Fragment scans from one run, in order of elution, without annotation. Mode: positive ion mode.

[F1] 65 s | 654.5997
25-100% | 210.1165,196.1054,214.1147,541.2609,626.2227,441.2193
5-25% | 228.1207,527.1415,197.0887,528.2924,627.4011,427.2536,600.6909,607.9395,428.2805,414.1412,200.0808,215.2225,211.1579,636.3423,623.5822,585.0239
0-5% | 527.2593,381.2246,458.9429,542.2782,398.1790,314.0460,636.1511,445.2663,631.8967,500.9591,442.2790

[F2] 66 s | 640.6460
25-100% | 196.1417,214.1007,527.2368,427.2355
5-25% | 612.2819,197.1509,314.1069,529.2777,428.3202,528.1796,621.2075
0-5% | 613.3694,445.1663,616.1141

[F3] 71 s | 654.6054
25-100% | 210.1330,196.1277,214.0886,541.2772,441.2485
5-25% | 228.1161,527.2388,626.2740,627.2676,211.2326,445.1240,215.1729,616.7665,427.2148,628.3061,608.9075,428.1892,197.0855,636.8536,638.2084,432.0659,635.0096,562.8717
0-5% | 558.1801,635.9459,458.8722,610.1104,558.8655,498.1032,528.2165,195.8093,328.1955,369.9307,397.1159

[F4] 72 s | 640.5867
25-100% | 196.1060,214.0984
5-25% | 527.2561,427.2003,612.2785,528.2371,197.0901,215.1022,613.1998,595.0037
0-5% | 186.1247,622.0100,624.0279,616.1543,428.2610,626.4322

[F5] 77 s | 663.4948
25-100% | 607.2909,551.2610,608.2936
5-25% | 495.2756,552.2351,549.2943,496.2835
0-5% | 336.1866

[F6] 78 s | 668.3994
25-100% | 210.1450,541.1946,228.1240
5-25% | 214.1035,498.0237,200.1799,650.1003,455.1884,441.2707,627.0229,211.1954,640.4058,516.0255,441.0435,621.8610,622.9267,605.8357,631.8290,651.2554,648.8774,481.9970,632.8044,555.8347,459.3379,642.3975,445.0287,196.2092,610.3854,197.1468,557.1555,645.7720,541.8757,631.4286,646.5610,621.2240,613.7737

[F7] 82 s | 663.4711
25-100% | 607.3058,551.2831,608.2664
5-25% | 552.2285,495.2457,549.2269
0-5% | 496.2768

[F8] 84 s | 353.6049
25-100% | 214.9813,285.0006,165.0362,334.1448
5-25% | 321.0057,216.9661,286.9995,248.0645,336.0706,322.9781,166.0260,307.0832,310.9257,334.9567,215.9746,293.9993,335.2045,325.0476,268.9047,259.0974
0-5% | 286.0089,310.0762,311.8459,337.3182,253.1947,292.9785,340.1310,312.7303

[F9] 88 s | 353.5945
25-100% | 214.9749,165.0547,285.0044
5-25% | 216.9276,320.9774,286.9819,313.1120,334.9653,334.0732,336.9033,293.9570,215.9481,285.9689,307.0478,166.1216,336.1133,223.1513,333.8680,307.9886
0-5% | 249.1082,326.6687,298.0062,295.2726,337.8657,266.9674,208.1784,328.3304,311.9928,289.0984,333.1923,265.9483

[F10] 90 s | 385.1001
25-100% | 367.2480
5-25% | 368.2274,349.2121,253.1069,255.2043,223.1486,271.1334,326.0653,350.1635,295.1155,327.0237,241.1001,235.0911,360.4043,358.4080,275.1624,365.8899,311.1325,313.0445,239.1382,199.0622,338.9573,337.1893,309.2008,170.2033,274.1176
0-5% | 279.1737,243.2057,293.1579,323.0953,321.9506,302.9594,201.0847,189.2126

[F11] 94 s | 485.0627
25-100% | 467.0341,468.0659,466.0138,449.0586,448.0351
5-25% | 438.0394,407.0498,457.0201,433.0523,469.1309,403.9992,452.9585,425.0577,446.9425,263.0627,443.0108,451.0143,422.9532,280.1018,439.1188,420.0304,442.0211,405.0419,434.0037,418.0986,456.0385,422.0917,281.0457,464.7757,451.9516,413.1116,450.0992,282.7427,248.8659,463.3254
0-5% | 430.9265

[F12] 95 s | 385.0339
25-100% | 367.1958
5-25% | 369.2182,255.1932,349.3214,241.1438,368.0883,337.2313,368.3059,271.0695,223.1180,197.0952,291.2651,227.0448,343.0075,327.0540,355.1779,310.0340,249.0548,338.9357,235.1382,225.0587,311.1662,213.1855,365.1703,317.0776,259.1502,151.1711,339.9680,369.9633,346.9635,194.8967,281.1595,243.1437,365.9162,187.0850,356.3047

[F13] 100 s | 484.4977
25-100% | 467.0806,468.0345,449.0220,466.0203,407.0707,438.0667,448.0099,451.0877,433.0869,456.0389,389.0091
5-25% | 455.1123,464.9973,457.1031,451.9538,434.1075,450.0792,442.1131,439.0886,450.7412,410.6841,418.0145,403.9553,460.3520,425.2050,294.9310,444.2094,447.0162,407.9847,247.0217,421.1413,409.9844,274.9298,411.0339,458.0247,456.8922

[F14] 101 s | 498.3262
25-100% | 480.9746,248.9470,294.9756,481.9937,480.0847,479.0428,463.0527,336.0936,435.8693,469.0598,466.9969,418.0172,479.8709
5-25% | 437.1670,472.4014,471.9906,434.0974,453.0181,402.9673,451.9953,470.0504,438.0697,276.9240,457.4944,478.4886,453.9848,446.0313,436.0604,471.0221,462.0173,451.0732,429.1250,474.2598,476.9558,421.0859,490.5298

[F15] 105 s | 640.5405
25-100% | 196.1531,214.1160,527.2343
5-25% | 427.2305,197.1070,428.2079,612.3026,621.8253,613.4114,445.0473,612.1227,595.4567,622.2019
0-5% | 630.9745,623.8919,186.1169,577.0427,528.2451,594.4058

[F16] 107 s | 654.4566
25-100% | 210.1398,196.0980,214.1632,541.2018
5-25% | 441.1722,427.2207,626.2300,211.0902,228.0971,627.1995,197.0468,608.8242,638.9594,607.9818,542.2617,200.1301,607.0637,593.3718,591.6890,215.1211,459.2043,619.3914,631.4639,314.1096,635.2144,527.1560,579.5593,505.5538,186.0685,589.7677,625.1781,486.1575,622.8032,409.9309,589.4919,529.3661

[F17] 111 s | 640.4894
25-100% | 196.0815,214.1026,527.2184,427.2388,612.2685
5-25% | 197.1053,611.8597,314.1218,528.2286,445.1669,215.0464,593.9115,612.9709,186.1629,622.7205,617.5720,595.9279,428.0971,309.9770,595.1486,622.4442,611.3600,620.2095,616.3334,372.0218,632.2106,529.2572,623.9158
0-5% | 497.4906,498.8035,613.3639,579.9985,593.1052,431.1046,514.1184,577.1062

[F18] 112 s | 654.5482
25-100% | 196.1254,210.0937,214.1577,541.2349
5-25% | 527.2572,228.1820,441.2039,446.1458,645.4758,635.8658,592.1893,608.8246,486.0210,606.9002,229.2031,591.0516,637.3685,614.2604,197.1884,427.1467,609.8392,528.0259,620.7723,459.1598,607.8130,428.0830,635.1048,631.3665,636.9344,616.1099,613.0368,618.1525,641.3030,445.1332,542.3420,528.3180

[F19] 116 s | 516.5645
25-100% | 498.0393,470.0885,472.0786,454.0966,452.0912,428.1034,308.0013,426.0920,471.0515
5-25% | 453.1116,499.0365,309.0581,325.9649,480.0496,499.9800,327.0140,427.0916,472.9341,343.9970,326.3541,496.8841,497.2575,328.8519,345.0998,327.9543,327.6712
0-5% | 344.6509,434.0626,245.8911,491.7500

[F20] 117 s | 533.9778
25-100% | 472.1273,515.9667,474.1165,515.0525,498.0153,473.0961,325.9685,517.0222,470.1092,471.1183,486.0164
5-25% | 308.0116,498.9936,468.0465,480.0527,475.1156,514.0549,452.0608,326.9309,487.0001,454.0647,497.0369,469.0974,345.2546,345.6583,344.1435,327.2289,345.9296,263.9876,453.1418,488.0428,290.0275,344.8487,480.9756,282.1316,308.9391

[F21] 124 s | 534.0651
25-100% | 474.1095,472.0971,516.0134,497.9889,517.0027,473.1059,515.0353,307.9829,325.9928,486.0812,471.0731,475.1505,487.0777
5-25% | 470.1190,344.7587,468.0857,344.0148,498.9914,327.8040,308.9797,454.1103,479.9763,326.9741,345.6706,514.1350,452.0479,428.0722,453.0736,328.2225,497.1006,516.6316,496.0501,328.9249,488.0795,469.0152,507.1564

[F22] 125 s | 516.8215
25-100% | 472.0968,498.0429,454.1010,470.0764,428.0959,452.0915,471.1238,453.0689,307.9893
5-25% | 499.0471,480.0408,500.0031,426.1376,308.9864,326.0058,326.9597,450.9435,427.1199,497.1510,344.8581,327.8940,290.0223,469.0606,470.7973,309.9294
0-5% | 345.4111,328.3669,343.8513,439.1427

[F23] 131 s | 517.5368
25-100% | 470.0842,472.0847,498.0223,454.1097,452.1599,428.1053,473.0799,499.0106,308.0102,471.0780,479.9955,500.0575
5-25% | 426.0791,309.0147,455.1259,453.1483,326.0232,326.9313,429.0835,327.9695,427.0478,310.0133,311.0346,345.2339,436.0888,437.0700,481.0746,327.2402,492.7724,344.3248,264.0189,343.9507
0-5% | 492.3047,355.1927,329.7196,434.0236

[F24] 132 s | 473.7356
25-100% | 455.0801,454.1074,457.0801,439.1011,413.1008,415.1163,397.0940,456.1221,437.1163,395.0895
5-25% | 379.1278,283.0527,436.0279,410.0948,411.0990,438.1242,248.0134,377.0376,220.0359,440.0780,428.1466,416.1319,281.0140,412.1152,414.1215,396.0600,393.1555,445.1513,337.0815,263.9853,264.9664,245.9850,392.1569,278.9502,218.0810,429.1554

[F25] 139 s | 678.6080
25-100% | 470.0668,452.0794
5-25% | 471.0660,472.0870,426.0862,408.0701,454.1143,453.0582,469.1392
0-5% | 660.0637,262.0232

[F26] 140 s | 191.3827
25-100% | 173.0876
5-25% | 149.0990,147.0635,145.0963,163.0769,174.0779
0-5% | 135.1193

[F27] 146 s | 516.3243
25-100% | 497.9934,470.0546,308.0223,499.0180
5-25% | 471.0389,452.0287,326.0388,453.0826,479.9929,472.0756,497.0328,326.9558,309.0112,454.1740,261.9697,497.4402,344.7062,345.2032,483.0058,426.1152,480.9370
0-5% | 347.1596,330.0109,451.0825,327.6982

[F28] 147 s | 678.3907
25-100% | 470.0686
5-25% | 452.0837,471.0762,426.0553,408.0665
0-5% | 659.8918,469.1928,261.9839

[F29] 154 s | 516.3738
25-100% | 470.1076,498.0089,472.1001,454.1226,452.0867,471.0894
5-25% | 453.1166,499.0344,307.9898,480.0109,428.1203,325.9994,497.0686,500.0125,426.0764,309.0612,496.0648,439.0668,261.9980,263.0335,436.1188,498.6788,469.1711,327.3281
0-5% | 326.9066,435.1147,479.2200,427.1008,328.6827,483.0302

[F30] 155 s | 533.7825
25-100% | 472.1164,515.0374,470.0455,474.1469,515.9548,486.0375,497.9937,517.0625,471.1035,452.0884,325.9697,454.0656,473.1179,514.0197,308.0242,486.9955
5-25% | 468.0931,453.0899,475.1339,262.0134,487.9930,469.1188,439.1240,426.0234,497.0576,309.0038,328.0283,469.7491,345.0011,344.3408,496.1445,434.0886,436.0786,428.1328,326.7987,312.0987

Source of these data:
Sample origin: Fungi
MS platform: amaZon X
Preparation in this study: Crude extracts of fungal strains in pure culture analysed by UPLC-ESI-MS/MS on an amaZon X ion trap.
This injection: material: crude extract of pure fungal culture; method: UPLC-ESI-MS/MS, amaZon X; setting: root endosphere isolate
Dataset: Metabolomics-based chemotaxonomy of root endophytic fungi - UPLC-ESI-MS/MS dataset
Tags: Endophytes, Fungi
